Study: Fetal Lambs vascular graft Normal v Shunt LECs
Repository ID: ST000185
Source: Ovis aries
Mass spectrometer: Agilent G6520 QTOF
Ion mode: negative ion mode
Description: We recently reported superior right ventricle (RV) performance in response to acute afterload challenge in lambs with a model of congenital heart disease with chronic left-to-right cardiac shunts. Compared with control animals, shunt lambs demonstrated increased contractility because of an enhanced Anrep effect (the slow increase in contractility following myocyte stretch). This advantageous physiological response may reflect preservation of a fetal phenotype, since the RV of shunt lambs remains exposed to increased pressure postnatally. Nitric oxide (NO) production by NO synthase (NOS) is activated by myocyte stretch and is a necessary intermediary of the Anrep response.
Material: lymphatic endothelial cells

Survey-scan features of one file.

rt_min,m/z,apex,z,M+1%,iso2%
7.32,1186.148,8.3e2,-,-,-
7.32,486.939,7.8e2,-,-,-
7.34,223.019,9.7e2,-,-,-
7.34,365.019,9.4e2,-,-,-
7.35,218.926,1.5e3,-,-,-
7.35,438.856,1.4e3,-,-,-
7.35,277.204,1.2e3,-,-,-
7.35,255.026,1.0e3,-,-,-
7.35,176.982,9.4e2,-,-,-
7.35,544.969,7.9e2,-,-,-
7.37,269.247,1.1e3,-,-,-
7.37,1161.971,8.7e2,-,-,-
7.39,280.235,1.4e3,-,-,-
7.39,424.834,9.9e2,-,-,-
7.40,410.851,1.6e3,-,-,-
7.40,285.101,1.4e3,-,-,-
7.40,323.010,1.3e3,-,-,-
7.40,172.830,1.2e3,-,-,-
7.40,177.040,1.1e3,-,-,-
7.40,466.893,9.7e2,-,-,-
7.40,342.962,8.2e2,-,-,-
7.40,486.944,8.0e2,-,-,-
7.42,984.995,1.4e3,-,-,-
7.42,186.967,1.2e3,-,-,-
7.44,110.976,1.3e3,-,-,-
7.44,330.978,1.1e3,-,-,-
7.44,402.975,8.4e2,-,-,-
7.44,1006.025,7.7e2,-,-,-
7.45,406.862,1.0e3,-,-,-
7.45,220.925,1.0e3,-,-,-
7.47,280.984,1.4e3,-,-,-
7.47,412.845,1.0e3,-,-,-
7.49,171.102,1.3e3,-,-,-
7.50,235.180,1.1e3,-,-,-
7.50,184.961,9.4e2,-,-,-
7.50,249.152,8.9e2,-,-,-
7.52,882.997,1.5e3,-,-,-
7.52,855.979,1.3e3,-,-,-
7.52,412.839,1.2e3,-,-,-
7.52,1008.025,1.2e3,-,-,-
7.52,222.028,8.5e2,-,-,-
7.52,330.984,8.5e2,-,-,-
7.52,1036.070,8.3e2,-,-,-
7.52,241.970,8.1e2,-,-,-
7.52,350.845,8.0e2,-,-,-
7.54,994.031,1.3e3,-,-,-
7.54,156.953,1.2e3,-,-,-
7.54,414.821,1.1e3,-,-,-
7.54,434.873,1.0e3,-,-,-
7.54,352.851,9.7e2,-,-,-
7.54,363.006,9.5e2,-,-,-
7.54,416.809,9.3e2,-,-,-
7.54,486.940,8.7e2,-,-,-
7.55,284.265,1.6e3,-,-,-
7.55,252.903,1.4e3,-,-,-
7.55,984.991,1.3e3,-,-,-
7.55,208.070,1.3e3,-,-,-
7.55,1016.981,1.0e3,-,-,-
7.55,780.026,8.0e2,-,-,-
7.57,280.235,1.5e3,-,-,-
7.57,165.002,1.2e3,-,-,-
7.57,1032.983,1.1e3,-,-,-
7.57,173.959,9.7e2,-,-,-
7.57,396.844,8.5e2,-,-,-
7.57,420.871,7.6e2,-,-,-
7.59,194.983,8.8e2,-,-,-
7.59,263.990,7.8e2,-,-,-
7.59,253.218,7.8e2,-,-,-
7.60,121.035,1.5e3,-,-,-
7.60,130.991,1.3e3,-,-,-
7.60,295.228,1.1e3,-,-,-
7.60,484.936,9.2e2,-,-,-
7.60,184.963,9.2e2,-,-,-
7.62,230.982,1.1e3,-,-,-
7.62,297.245,9.6e2,-,-,-
7.62,155.945,8.7e2,-,-,-
7.62,444.937,8.2e2,-,-,-
7.62,61.988,7.9e2,-,-,-
7.64,544.965,1.1e3,-,-,-
7.64,250.018,9.0e2,-,-,-
7.67,408.859,1.6e3,-,-,-
7.67,252.905,1.1e3,-,-,-
7.67,158.919,9.7e2,-,-,-
7.67,241.972,8.3e2,-,-,-
7.69,1008.020,1.0e3,-,-,-
7.70,220.924,1.0e3,-,-,-
7.70,406.869,9.0e2,-,-,-
7.70,299.013,8.2e2,-,-,-
7.72,438.853,1.4e3,-,-,-
7.72,280.986,1.2e3,-,-,-
7.72,422.841,1.0e3,-,-,-
7.74,230.987,1.4e3,-,-,-
7.74,498.877,8.1e2,-,-,-
7.75,293.189,1.1e3,-,-,-
7.77,171.102,1.3e3,-,-,-
7.77,969.004,1.2e3,-,-,-
7.79,176.984,1.3e3,-,-,-
7.79,174.955,9.8e2,-,-,-
7.79,297.244,9.5e2,-,-,-
7.79,422.846,8.8e2,-,-,-
7.79,342.957,8.1e2,-,-,-
7.80,170.832,1.3e3,-,-,-
7.80,352.845,8.5e2,-,-,-
7.80,143.018,7.8e2,-,-,-
7.82,434.877,8.8e2,-,-,-
7.82,486.943,7.7e2,-,-,-
7.84,1176.237,9.3e2,-,-,-
7.84,189.003,9.1e2,-,-,-
7.85,216.923,1.4e3,-,-,-
7.87,265.147,1.5e3,-,-,-
7.87,406.862,9.2e2,-,-,-
7.89,365.018,9.3e2,-,-,-
7.89,269.244,8.3e2,-,-,-
7.89,440.856,7.8e2,-,-,-
7.90,264.156,1.3e3,-,-,-
7.90,186.965,9.0e2,-,-,-
7.90,482.935,7.7e2,-,-,-
7.92,249.975,1.2e3,-,-,-
7.92,202.028,1.0e3,-,-,-
7.92,222.028,9.2e2,-,-,-
7.92,263.995,7.7e2,-,-,-
7.94,192.884,1.5e3,-,-,-
7.95,867.005,1.4e3,-,-,-
7.95,908.058,1.1e3,-,-,-
7.95,412.840,1.0e3,-,-,-
7.95,470.892,8.5e2,-,-,-
7.95,391.283,8.3e2,-,-,-
7.97,218.929,1.2e3,-,-,-
7.97,156.953,1.0e3,-,-,-
7.97,134.975,9.1e2,-,-,-
7.99,136.872,1.0e3,-,-,-
7.99,339.199,8.1e2,-,-,-
7.99,416.804,8.1e2,-,-,-
7.99,220.928,8.0e2,-,-,-
8.00,304.987,1.3e3,-,-,-
8.00,323.010,1.1e3,-,-,-
8.00,420.853,1.0e3,-,-,-
8.00,361.007,8.1e2,-,-,-
8.02,605.998,1.6e3,-,-,-
8.02,424.839,1.2e3,-,-,-
8.02,1008.026,9.6e2,-,-,-
8.04,256.897,1.3e3,-,-,-
8.04,232.926,1.1e3,-,-,-
8.04,354.852,8.4e2,-,-,-
8.05,414.816,1.4e3,-,-,-
8.05,176.988,1.2e3,-,-,-
8.05,262.928,8.4e2,-,-,-
8.05,134.875,8.3e2,-,-,-
8.07,285.100,1.4e3,-,-,-
8.07,184.958,9.0e2,-,-,-
8.07,161.002,8.5e2,-,-,-
8.07,396.840,8.2e2,-,-,-
8.07,426.834,7.9e2,-,-,-
8.09,228.160,1.6e3,-,-,-
8.09,311.168,1.5e3,-,-,-
8.09,780.029,1.0e3,-,-,-
8.09,388.824,7.9e2,-,-,-
8.10,691.975,1.2e3,-,-,-
8.10,130.992,1.1e3,-,-,-
8.12,218.927,1.0e3,-,-,-
8.12,867.012,8.6e2,-,-,-
8.12,262.932,8.3e2,-,-,-
8.14,807.990,1.2e3,-,-,-
8.14,165.001,1.2e3,-,-,-
8.14,445.190,1.1e3,-,-,-
8.14,194.987,8.1e2,-,-,-
8.14,1032.982,8.0e2,-,-,-
8.14,484.938,7.8e2,-,-,-
8.15,396.837,9.0e2,-,-,-
8.17,202.029,9.4e2,-,-,-
8.19,984.993,1.2e3,-,-,-
8.19,186.967,1.0e3,-,-,-
8.19,189.002,9.1e2,-,-,-
8.19,342.958,8.3e2,-,-,-
8.20,269.247,9.8e2,-,-,-
8.20,255.027,9.1e2,-,-,-
8.20,544.962,8.0e2,-,-,-
8.20,176.932,7.8e2,-,-,-
8.20,209.008,7.7e2,-,-,-
8.22,1016.978,8.1e2,-,-,-
8.24,1042.032,9.2e2,1,32,-
8.24,365.018,9.1e2,-,-,-
8.24,402.973,8.1e2,-,-,-
8.24,339.197,7.8e2,-,-,-
8.25,304.988,1.4e3,-,-,-
8.25,180.993,1.1e3,-,-,-
8.25,882.996,1.0e3,1,47,-
8.25,422.841,9.4e2,-,-,-
8.27,176.986,1.1e3,-,-,-
8.29,361.007,9.5e2,-,-,-
8.29,396.219,9.2e2,1,42,-
8.29,134.977,8.3e2,-,-,-
8.29,330.980,7.7e2,-,-,-
8.29,253.022,7.7e2,-,-,-
8.30,216.924,1.2e3,-,-,-
8.30,278.941,9.9e2,-,-,-
8.30,77.040,8.4e2,-,-,-
8.30,426.838,7.6e2,-,-,-
8.34,410.849,1.3e3,-,-,-
8.34,293.188,9.1e2,-,-,-
